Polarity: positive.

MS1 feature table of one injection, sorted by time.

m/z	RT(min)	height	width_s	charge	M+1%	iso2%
108.024	13.99	4.1e0	6	-	-	-
686.646	13.99	2.0e0	3	-	-	-
570.455	14.00	1.0e1	6	-	-	-
100.963	14.00	9.1e0	8	-	-	-
187.990	14.00	6.1e0	3	-	-	-
101.016	14.00	1.2e1	4	-	-	-
115.966	14.01	2.9e1	37	-	-	-
485.119	14.01	2.7e1	4	-	-	-
112.520	14.02	3.3e1	18	-	-	-
284.915	14.02	2.1e1	4	-	-	-
100.015	14.02	2.1e1	35	-	-	-
165.995	14.02	1.8e1	4	-	-	-
144.988	14.02	1.5e1	5	-	-	-
281.056	14.02	8.1e0	5	-	-	-
445.123	14.03	3.1e1	5	-	-	-
112.970	14.03	7.7e0	5	-	-	-
145.957	14.04	2.1e1	2	-	-	-
494.192	14.04	1.8e1	5	-	-	-
422.373	14.04	8.1e0	3	-	-	-
125.973	14.04	7.9e0	3	-	-	-
575.407	14.05	1.1e1	4	-	-	-
495.177	14.05	1.0e1	3	-	-	-
580.577	14.05	5.1e0	3	-	-	-
224.065	14.05	5.1e0	3	-	-	-
597.443	14.05	3.0e0	6	-	-	-
508.201	14.05	1.3e1	4	-	-	-
282.907	14.05	6.1e0	5	-	-	-
167.990	14.05	4.1e0	7	-	-	-
526.428	14.06	1.0e1	4	-	-	-
114.971	14.06	3.0e0	4	-	-	-
446.133	14.07	1.8e1	6	-	-	-
102.093	14.07	3.0e0	3	-	-	-
113.965	14.09	1.1e1	4	-	-	-
182.967	14.10	3.1e1	4	-	-	-
114.019	14.10	9.1e0	6	-	-	-
568.585	14.10	3.0e0	4	-	-	-
337.270	14.11	6.1e0	4	-	-	-
165.990	14.11	1.7e1	4	-	-	-
279.233	14.12	2.3e1	6	-	-	-
541.196	14.14	1.3e1	3	-	-	-
751.517	14.14	8.3e0	4	-	-	-
378.361	14.14	8.1e0	6	-	-	-
466.278	14.15	3.6e1	5	-	-	-
223.998	14.15	2.2e1	8	-	-	-
570.456	14.16	1.4e1	7	-	-	-
101.012	14.16	1.0e1	5	-	-	-
285.923	14.16	6.1e0	5	-	-	-
113.517	14.16	6.1e0	6	-	-	-
506.272	14.16	6.1e0	4	-	-	-
142.995	14.17	1.7e1	7	-	-	-
137.967	14.17	7.1e0	8	-	-	-
101.070	14.18	2.3e1	6	-	-	-
271.101	14.18	1.6e1	8	-	-	-
483.281	14.18	1.3e1	5	-	-	-
449.263	14.18	6.1e0	4	-	-	-
161.975	14.18	5.1e0	6	-	-	-
165.993	14.20	1.3e1	3	-	-	-
540.207	14.21	1.6e1	6	-	-	-
111.122	14.21	3.0e0	4	-	-	-
290.621	14.22	1.0e1	4	-	-	-
141.001	14.23	3.3e1	7	-	-	-
141.960	14.23	1.8e1	6	-	-	-
101.969	14.23	6.1e0	5	-	-	-
113.021	14.24	3.1e1	11	-	-	-
245.890	14.24	1.8e1	6	-	-	-
606.588	14.24	7.1e0	6	-	-	-
505.259	14.25	3.4e1	4	-	-	-
639.142	14.25	1.2e1	3	-	-	-
245.886	14.26	2.1e1	3	-	-	-
483.289	14.26	1.5e1	7	-	-	-
537.178	14.26	5.1e0	3	-	-	-
271.095	14.27	1.7e1	5	-	-	-
182.970	14.29	3.0e1	4	-	-	-
112.519	14.29	2.9e1	12	-	-	-
144.991	14.29	1.6e1	6	-	-	-
101.010	14.29	1.0e1	9	-	-	-
658.508	14.29	7.1e0	5	-	-	-
113.017	14.30	3.3e1	31	-	-	-
531.394	14.31	1.2e1	4	-	-	-
102.123	14.31	9.1e0	4	-	-	-
100.958	14.31	9.1e0	9	-	-	-
165.992	14.32	1.9e1	9	-	-	-
290.607	14.32	1.3e1	5	-	-	-
550.557	14.32	9.1e0	4	-	-	-
582.594	14.32	6.1e0	7	-	-	-
443.345	14.33	1.5e1	5	-	-	-
100.965	14.33	1.1e1	6	-	-	-
127.968	14.33	5.1e0	4	-	-	-
453.798	14.33	4.1e0	4	-	-	-
185.994	14.34	7.0e0	4	-	-	-
223.993	14.35	2.5e1	5	-	-	-
101.509	14.35	9.1e0	10	-	-	-
145.960	14.36	2.9e1	9	-	-	-
125.980	14.36	8.1e0	7	-	-	-
685.133	14.36	6.1e0	4	-	-	-
584.494	14.36	6.1e0	5	-	-	-
554.578	14.36	5.1e0	5	-	-	-
466.275	14.37	3.4e1	3	-	-	-
245.888	14.37	2.3e1	5	-	-	-
449.274	14.37	1.1e1	3	-	-	-
